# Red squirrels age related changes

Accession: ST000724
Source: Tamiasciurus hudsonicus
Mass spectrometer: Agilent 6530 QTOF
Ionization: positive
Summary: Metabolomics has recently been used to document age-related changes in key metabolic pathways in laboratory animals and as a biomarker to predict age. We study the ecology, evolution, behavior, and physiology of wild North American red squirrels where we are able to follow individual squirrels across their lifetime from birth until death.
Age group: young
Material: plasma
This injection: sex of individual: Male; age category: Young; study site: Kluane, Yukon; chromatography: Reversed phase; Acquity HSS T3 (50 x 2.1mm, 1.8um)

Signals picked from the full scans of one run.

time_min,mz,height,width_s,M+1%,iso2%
20.14,311.223,8.9e3,6,20,-
20.14,483.302,4.2e3,6,-,-
20.15,538.252,1.3e4,10,32,14
20.15,293.211,6.6e3,10,23,-
20.15,347.254,4.6e3,5,29,-
20.15,195.136,3.9e3,4,-,-
20.15,427.338,3.4e3,3,30,-
20.20,259.190,1.4e4,4,16,-
20.21,129.054,1.2e4,5,-,-
20.21,147.065,1.1e4,5,12,-
20.21,305.175,5.0e3,6,17,-
20.21,399.182,4.7e3,4,26,-
20.21,365.138,3.2e3,4,-,-
20.22,249.185,1.2e4,5,18,-
20.22,221.155,3.7e3,6,-,-
20.22,365.230,7.7e3,13,27,-
20.22,167.024,6.8e3,3,-,-
20.23,301.142,1.2e4,4,24,-
20.23,149.022,4.0e3,4,-,-
20.24,295.227,1.7e4,6,23,-
20.24,359.219,6.0e3,6,-,-
20.24,351.199,4.5e3,5,-,-
20.24,195.136,4.2e3,5,-,-
20.24,313.236,3.6e3,11,-,-
20.25,241.181,1.3e4,5,18,-
20.25,277.215,7.7e3,6,21,-
20.25,227.168,5.1e3,2,-,-
20.25,140.992,3.6e3,11,-,-
20.25,309.239,3.1e3,3,-,-
20.27,289.253,7.8e3,5,25,-
20.28,287.165,3.7e3,4,-,-
20.28,271.239,3.2e3,2,-,-
20.29,288.252,4.0e3,5,-,-
20.30,267.194,7.6e3,6,24,-
20.30,345.241,4.2e3,9,30,-
20.31,126.979,7.7e3,73,-,-
20.31,310.237,4.7e3,5,-,-
20.35,385.230,8.9e3,5,31,-
20.35,635.377,7.1e3,5,43,-
20.35,577.374,5.9e3,5,41,-
20.36,407.185,6.7e3,4,27,-
20.36,142.966,4.1e3,10,-,-
20.37,425.231,7.5e3,4,31,11
20.37,307.193,4.1e3,4,-,-
20.37,357.210,3.7e3,3,28,-
20.40,213.097,4.5e3,6,-,-
20.40,221.154,4.4e3,6,-,-
20.40,323.220,3.0e3,7,-,-
20.41,369.228,9.4e3,5,25,-
20.41,441.161,3.4e3,5,29,48
20.41,391.247,3.2e3,14,30,-
20.42,404.265,1.3e4,5,22,-
20.42,341.210,6.0e3,5,25,-
20.42,211.206,5.1e3,5,18,-
20.42,405.266,3.1e3,6,-,-
20.42,373.237,5.9e3,7,24,-
20.42,244.227,5.3e3,5,20,-
20.42,431.204,3.1e3,5,-,-
20.43,295.193,1.1e4,2,19,-
20.43,266.209,3.9e3,6,-,-
20.43,367.223,3.4e3,3,-,-
20.44,255.199,4.8e3,4,-,-
20.44,269.212,3.0e3,9,21,-
20.46,365.231,1.1e4,8,29,-
20.46,291.194,6.8e3,8,23,-
20.46,251.201,3.5e3,5,-,-
20.46,303.231,3.4e3,3,-,-
20.47,317.212,1.7e4,5,21,-
20.47,343.226,1.4e4,5,28,-
20.47,478.322,3.5e3,6,-,-
20.48,297.244,3.6e3,3,26,-
20.50,503.335,5.0e3,6,31,-
20.50,381.259,3.6e3,7,30,-
20.50,297.241,3.5e3,12,26,-
20.51,499.306,3.6e3,5,-,-
20.52,263.201,7.6e3,5,18,-
20.52,200.201,6.3e3,5,-,-
20.52,437.190,4.8e3,4,-,-
20.52,289.183,4.0e3,5,24,-
20.53,416.265,1.2e4,5,26,-
20.53,303.198,9.9e3,3,24,-
20.54,453.159,3.5e3,5,32,-
20.56,142.969,3.6e3,25,-,-
20.57,295.226,3.9e3,7,27,-
20.59,224.126,7.8e3,5,23,-
20.59,244.638,3.5e3,5,37,-
20.60,391.284,6.8e3,4,32,-
20.60,839.564,6.7e3,4,56,21
20.60,817.581,4.2e3,3,64,24
20.60,357.207,3.3e3,5,-,-
20.60,447.247,3.3e3,6,-,-
20.61,426.322,1.9e4,4,26,-
20.62,163.076,4.7e3,8,-,-
20.62,236.154,3.6e3,4,30,-
20.62,365.137,1.9e4,8,24,-
20.62,434.356,4.6e3,4,-,-
20.63,349.235,3.7e3,9,-,-
20.63,371.221,3.3e3,8,-,-
20.65,365.225,7.7e3,7,-,-
20.65,145.955,4.7e3,150,-,-
20.67,695.450,3.1e3,4,45,18
20.68,347.255,6.2e3,10,-,-
20.68,355.235,4.1e3,3,-,-
20.69,675.424,3.8e3,3,51,27
20.70,340.199,4.9e3,4,-,-
20.70,261.220,3.7e3,4,-,-
20.70,398.325,3.4e3,6,-,-
20.71,333.201,1.5e4,4,-,-
20.71,259.206,1.1e4,4,21,-
20.71,294.241,3.8e3,2,-,-
20.71,303.231,3.0e3,4,-,-
20.72,300.290,9.4e3,4,-,-
20.74,443.242,8.0e3,5,26,-
20.74,289.156,5.7e3,4,16,-
20.74,365.231,4.8e3,7,-,-
20.74,373.241,3.0e3,2,-,-
20.75,140.994,3.8e3,51,-,-
20.75,311.222,3.6e3,9,-,-
20.80,397.221,1.9e4,5,27,-
20.80,116.986,5.0e3,152,-,-
20.80,392.263,3.1e3,6,-,-
20.81,357.219,5.9e3,4,-,-
20.81,57.071,3.5e3,7,-,-
20.81,579.294,3.2e3,3,35,-
20.82,299.202,9.8e3,5,-,-
20.82,249.182,3.8e3,4,-,-
20.83,287.237,7.4e3,5,22,-
20.83,241.216,7.1e3,4,19,-
20.85,373.234,1.2e4,6,27,10
20.86,211.110,8.2e3,5,12,-
20.86,312.230,3.8e3,5,-,-
20.87,555.320,5.1e3,4,-,-
20.87,98.984,3.0e3,3,-,-
20.87,155.046,3.0e3,5,-,-
20.87,601.293,4.0e3,3,33,-
20.87,413.217,3.7e3,4,-,-
20.88,271.242,1.1e4,5,25,-
20.88,313.144,1.0e4,4,24,-
20.88,335.216,8.3e3,4,-,-
20.88,299.255,5.2e3,4,-,-
20.88,355.218,3.6e3,5,-,-
20.88,468.330,3.5e3,5,-,-
20.88,142.968,3.5e3,6,-,-
20.88,198.625,3.1e3,4,-,-
20.89,293.210,8.7e3,16,-,-
20.89,336.129,7.8e3,5,-,-
20.89,389.232,3.9e3,6,-,-
20.92,143.961,1.0e4,153,-,-
20.93,291.226,4.1e3,5,-,-
20.93,343.227,4.0e3,4,-,-
20.94,317.210,1.8e4,5,21,-
20.94,277.216,5.9e3,7,24,-
20.95,935.272,8.3e3,8,-,-
20.95,463.272,4.6e3,7,35,16
20.96,149.022,8.9e3,6,-,-
20.97,205.087,1.1e4,5,14,-
20.97,541.370,6.1e3,4,27,-
20.97,579.294,4.5e3,4,47,-
20.97,447.312,1.3e4,3,29,8
20.97,469.295,8.3e3,4,29,10
20.97,186.983,4.3e3,121,-,-
20.98,330.337,3.4e3,4,28,-
20.99,373.235,3.9e3,7,-,-
21.02,197.594,4.5e3,4,-,-
21.02,218.102,4.6e3,4,25,-
21.02,332.278,3.1e3,6,-,-
21.04,302.219,4.8e3,7,-,-
21.04,99.970,3.8e3,148,-,-
21.05,323.203,8.5e3,4,23,-
21.07,305.244,6.9e3,5,31,-
21.07,501.318,6.5e3,6,34,-
21.08,305.247,7.9e3,4,27,-
21.08,333.205,3.6e3,5,26,-
21.09,345.240,1.2e4,5,-,-
21.09,184.987,9.1e3,153,-,-
21.09,197.190,7.0e3,4,19,-
21.09,179.180,3.4e3,4,-,-
21.09,346.248,3.2e3,4,-,-
21.10,341.211,4.4e3,5,24,-
21.11,378.242,1.1e4,5,29,9
21.11,239.166,5.3e3,4,-,-
21.11,347.254,4.8e3,3,-,-
21.11,277.216,3.6e3,5,-,-
21.12,302.305,1.2e4,3,21,-
21.12,381.264,4.9e3,4,26,-
21.12,403.246,1.5e4,4,26,10
21.12,339.194,5.4e3,4,-,-
21.13,424.343,6.4e3,4,35,-
21.14,975.152,4.3e3,9,-,-
21.15,423.222,8.1e3,6,30,-
21.16,973.384,4.5e3,5,-,-
21.17,973.270,4.3e3,6,-,-
21.17,975.365,3.3e3,7,-,-
21.17,401.233,1.2e4,4,27,-
21.17,874.047,6.1e3,4,-,-
21.18,873.746,9.8e3,3,-,-
21.18,873.842,8.2e3,5,-,-
21.18,873.935,7.8e3,5,-,-
21.18,973.491,3.7e3,6,-,-
21.21,975.264,3.2e3,6,-,-
